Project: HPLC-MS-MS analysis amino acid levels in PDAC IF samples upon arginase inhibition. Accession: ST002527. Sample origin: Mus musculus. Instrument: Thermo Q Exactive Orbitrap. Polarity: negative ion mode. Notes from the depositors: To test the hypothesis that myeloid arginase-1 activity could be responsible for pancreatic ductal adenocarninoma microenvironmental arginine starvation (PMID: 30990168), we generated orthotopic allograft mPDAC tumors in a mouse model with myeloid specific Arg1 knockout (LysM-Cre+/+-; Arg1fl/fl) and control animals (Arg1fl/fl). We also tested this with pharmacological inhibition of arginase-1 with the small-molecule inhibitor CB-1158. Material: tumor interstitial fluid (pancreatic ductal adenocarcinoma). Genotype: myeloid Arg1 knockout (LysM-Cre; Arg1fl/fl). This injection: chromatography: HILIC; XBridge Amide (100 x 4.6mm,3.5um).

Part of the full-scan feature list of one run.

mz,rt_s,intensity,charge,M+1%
126.0562,331,4.3e4,-,-
154.0511,331,3.3e4,-,-
190.9487,332,6.3e5,-,-
211.1341,332,6.2e5,-,-
481.2808,332,6.1e5,-,-
253.1447,332,5.9e5,-,-
163.0766,332,4.6e5,-,-
389.1919,332,4.4e5,1,22
496.2738,332,4.0e5,1,22
353.2338,332,4.0e5,1,20
209.0820,332,3.5e5,-,-
227.0328,332,3.4e5,-,-
315.1968,332,3.2e5,-,-
173.1184,332,3.1e5,-,-
101.0607,332,3.0e5,-,-
141.0922,332,2.9e5,-,-
164.0354,332,2.8e5,-,-
211.0588,332,2.6e5,-,-
345.2286,332,2.5e5,-,-
201.1498,332,2.5e5,-,-
226.1448,332,2.4e5,-,-
183.1028,332,2.4e5,-,-
335.2231,332,2.3e5,-,-
283.1914,332,2.3e5,-,-
285.2071,332,2.2e5,-,-
414.2137,332,2.2e5,-,-
483.1763,332,1.9e5,-,-
337.2385,332,1.9e5,-,-
114.0197,332,1.8e5,-,-
252.1605,332,1.7e5,-,-
233.1183,332,1.5e5,-,-
329.2336,332,1.4e5,-,-
251.1290,332,1.4e5,-,-
287.2226,332,1.4e5,-,-
255.1603,332,1.3e5,-,-
156.0456,332,1.2e5,-,-
363.2543,332,1.2e5,-,-
315.2544,332,1.1e5,-,-
199.1340,332,1.1e5,-,-
389.2708,332,1.1e5,-,-
297.1467,332,1.1e5,-,-
250.1660,332,1.1e5,-,-
192.9457,332,1.0e5,-,-
201.1131,332,9.6e4,-,-
339.2544,332,9.1e4,-,-
379.2493,332,8.9e4,-,-
174.0561,332,7.8e4,-,-
249.1493,332,7.6e4,-,-
461.3276,332,7.5e4,-,-
467.2029,332,7.0e4,-,-
227.1290,332,7.0e4,-,-
309.2073,332,7.0e4,-,-
315.2177,332,5.3e4,-,-
95.0251,332,5.2e4,-,-
259.1913,332,5.0e4,-,-
365.2701,332,5.0e4,-,-
145.0144,332,4.9e4,-,-
271.1914,332,4.8e4,-,-
87.0202,332,4.5e4,-,-
207.1027,332,4.4e4,-,-
327.2179,332,3.8e4,-,-
349.2016,332,3.8e4,-,-
197.0931,332,3.7e4,-,-
202.9883,332,3.4e4,-,-
171.1028,334,6.6e5,1,10
349.2388,334,9.2e4,-,-
175.0249,334,4.5e4,-,-
127.0765,334,4.2e4,-,-
214.1452,334,4.0e4,-,-
115.0765,335,6.2e5,-,-
355.2241,335,4.9e5,1,19
487.2374,335,2.4e5,-,-
135.9875,335,5.5e4,-,-
321.1375,335,3.7e4,-,-
327.0396,335,3.3e4,-,-
150.0643,335,3.0e4,-,-
154.0370,335,3.0e4,-,-
225.1609,337,2.9e5,-,-
359.1901,337,2.7e5,1,19
361.1804,337,2.3e5,-,-
257.1759,337,1.9e5,1,15
271.1664,337,9.0e4,-,-
147.0122,337,8.2e4,-,-
288.1564,337,7.7e4,-,-
421.2475,337,7.3e4,-,-
268.1667,337,6.4e4,-,-
136.0117,337,6.0e4,-,-
181.0620,337,5.8e4,-,-
117.0710,337,5.4e4,-,-
293.1525,337,4.1e4,-,-
143.9916,337,3.3e4,-,-
309.0287,338,3.5e5,-,-
121.0408,338,2.8e5,-,-
79.9576,338,1.2e5,-,-
369.0962,338,1.1e5,-,-
115.0348,338,3.7e4,-,-
142.0410,338,2.7e4,-,-
341.2086,340,4.5e5,1,15
393.2780,340,2.6e5,1,21
267.0275,340,7.9e4,-,-
272.0386,340,3.8e4,-,-
269.0246,340,3.7e4,-,-
403.3068,340,2.6e4,-,-
245.1181,341,7.1e4,-,-
242.0978,341,3.9e4,-,-
120.0568,341,2.8e4,-,-
122.0725,341,2.5e4,-,-
464.3151,342,4.3e5,1,23
183.0664,342,2.0e5,-,-
125.9002,342,1.3e5,-,-
240.1009,342,1.3e5,-,-
204.1242,342,1.1e5,-,-
169.8777,342,9.8e4,-,-
375.1850,342,6.7e4,-,-
474.2647,342,6.5e4,-,-
320.1720,342,2.9e4,-,-
401.3019,342,2.7e4,-,-
149.0608,344,3.6e5,-,-
254.9816,344,1.9e5,-,-
197.0432,344,1.7e5,-,-
213.0171,344,1.3e5,-,-
160.0404,344,9.3e4,-,-
321.1014,344,5.7e4,-,-
307.0686,344,5.3e4,-,-
172.9989,344,4.9e4,-,-
188.9727,344,4.7e4,-,-
335.0904,344,3.6e4,-,-
71.0503,344,3.4e4,-,-
89.0274,344,3.3e4,-,-
280.1500,344,2.9e4,-,-
135.0499,344,2.7e4,-,-
255.2469,344,2.0e4,-,-
141.0111,345,7.8e4,-,-
125.0301,345,6.9e4,-,-
87.0454,345,6.3e4,-,-
149.0008,345,6.0e4,-,-
106.0410,345,3.3e4,-,-
213.0120,345,3.0e4,-,-
86.0251,345,2.3e4,-,-
242.1762,347,7.2e5,1,12
454.2924,347,1.7e5,1,30
145.0871,347,1.7e5,-,-
115.0359,347,1.0e5,-,-
278.1529,347,8.0e4,-,-
247.1340,347,5.9e4,-,-
141.0220,347,5.6e4,-,-
60.0198,347,4.2e4,-,-
192.9907,347,3.0e4,-,-
119.0253,347,2.3e4,-,-
415.3071,347,2.2e4,-,-
97.0407,347,1.8e4,-,-
213.1860,347,1.6e4,-,-
391.2857,348,3.7e5,1,26
462.2992,348,3.0e5,1,24
398.2665,348,1.8e5,1,23
451.3069,348,1.3e5,1,40
401.2412,348,9.6e4,-,-
175.0977,348,9.6e4,-,-
332.0592,348,9.1e4,-,-
296.0657,348,7.1e4,-,-
210.9316,348,6.4e4,-,-
119.9470,348,4.9e4,-,-
427.2627,348,4.2e4,-,-
117.9968,348,4.1e4,-,-
208.9754,348,4.0e4,-,-
253.0751,348,3.9e4,-,-
250.9816,348,3.3e4,-,-
233.1547,348,3.1e4,-,-
161.0123,348,3.0e4,-,-
94.0298,348,2.6e4,-,-
233.0198,348,2.4e4,-,-
198.9683,348,2.3e4,-,-
136.9914,350,3.9e5,-,-
91.0303,350,2.1e5,-,-
126.0328,350,1.2e5,-,-
309.0614,350,1.1e5,1,18
207.0388,350,8.6e4,-,-
356.1037,350,8.4e4,-,-
299.0522,350,6.3e4,-,-
217.0482,350,4.7e4,-,-
223.0130,350,4.7e4,-,-
420.1694,350,4.2e4,-,-
286.0487,350,4.1e4,-,-
398.0317,350,4.0e4,-,-
334.0562,350,3.1e4,-,-
99.0199,350,2.7e4,-,-
362.0887,350,2.2e4,-,-
268.0228,350,2.1e4,-,-
125.0310,351,1.1e5,-,-
125.0395,351,9.0e4,-,-
116.0517,351,7.3e4,-,-
441.2418,351,5.3e4,-,-
405.2651,351,4.9e4,-,-
418.1715,351,4.7e4,-,-
243.0274,351,3.4e4,-,-
325.1846,351,3.3e4,-,-
232.9247,351,2.2e4,-,-
209.9342,351,1.9e4,-,-
465.2862,353,2.8e5,1,31
208.9348,353,1.6e5,-,-
